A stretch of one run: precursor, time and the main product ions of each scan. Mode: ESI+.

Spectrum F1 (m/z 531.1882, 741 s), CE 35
| m/z | rel. int. |
|---|---|
| 277.059 | 100 |
| 347.114 | 5 |
| 365.152 | 7 |
| 366.214 | 15 |
| 367.290 | 17 |
| 368.277 | 36 |
| 369.149 | 8 |
| 413.427 | 15 |
| 440.159 | 7 |
| 511.977 | 6 |

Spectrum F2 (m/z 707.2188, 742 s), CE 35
| m/z | rel. int. |
|---|---|
| 365.141 | 100 |
| 543.143 | 5 |
| 544.275 | 7 |
| 545.342 | 5 |

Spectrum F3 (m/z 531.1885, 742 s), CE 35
| m/z | rel. int. |
|---|---|
| 277.180 | 100 |
| 366.163 | 7 |
| 367.144 | 6 |
| 368.188 | 23 |
| 369.278 | 7 |
| 413.245 | 11 |
| 436.909 | 3 |

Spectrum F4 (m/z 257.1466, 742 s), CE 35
| m/z | rel. int. |
|---|---|
| 139.969 | 100 |
| 212.936 | 10 |

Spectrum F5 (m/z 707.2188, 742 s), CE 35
| m/z | rel. int. |
|---|---|
| 365.178 | 100 |
| 366.228 | 64 |
| 367.218 | 52 |
| 435.901 | 12 |
| 510.904 | 18 |
| 529.161 | 15 |
| 537.073 | 15 |
| 537.716 | 20 |
| 546.928 | 15 |
| 691.001 | 16 |

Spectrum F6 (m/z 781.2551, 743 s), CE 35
| m/z | rel. int. |
|---|---|
| 495.713 | 8 |
| 512.057 | 13 |
| 523.576 | 9 |
| 529.247 | 41 |
| 567.197 | 17 |
| 569.605 | 36 |
| 619.540 | 34 |
| 727.004 | 16 |
| 735.846 | 19 |
| 745.691 | 100 |

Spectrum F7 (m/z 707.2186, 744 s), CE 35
| m/z | rel. int. |
|---|---|
| 365.210 | 100 |
| 544.189 | 8 |
| 545.233 | 5 |

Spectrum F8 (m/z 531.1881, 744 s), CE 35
| m/z | rel. int. |
|---|---|
| 277.136 | 100 |
| 365.141 | 5 |
| 366.072 | 11 |
| 367.286 | 24 |
| 368.245 | 18 |
| 369.325 | 7 |
| 412.310 | 4 |
| 413.421 | 7 |
| 494.317 | 3 |
| 512.307 | 9 |

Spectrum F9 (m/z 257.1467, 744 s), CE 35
| m/z | rel. int. |
|---|---|
| 139.956 | 100 |
| 213.061 | 10 |

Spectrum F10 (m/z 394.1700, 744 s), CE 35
| m/z | rel. int. |
|---|---|
| 140.018 | 100 |
| 376.377 | 5 |

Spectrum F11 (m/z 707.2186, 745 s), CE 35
| m/z | rel. int. |
|---|---|
| 365.213 | 72 |
| 366.199 | 69 |
| 367.175 | 68 |
| 492.987 | 22 |
| 528.114 | 17 |
| 537.810 | 100 |
| 547.269 | 48 |
| 610.292 | 19 |
| 630.132 | 26 |
| 673.145 | 34 |

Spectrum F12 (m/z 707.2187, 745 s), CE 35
| m/z | rel. int. |
|---|---|
| 349.336 | 9 |
| 365.059 | 96 |
| 366.189 | 100 |
| 367.166 | 15 |
| 528.831 | 27 |
| 537.591 | 55 |
| 538.294 | 18 |
| 544.382 | 14 |
| 546.771 | 14 |
| 690.872 | 17 |

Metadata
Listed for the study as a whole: food metagenome, blank sample
Instrument: LTQ-FT (Thermo Fisher Scientific)
Sample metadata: food: Bread; organism: food metagenome
Data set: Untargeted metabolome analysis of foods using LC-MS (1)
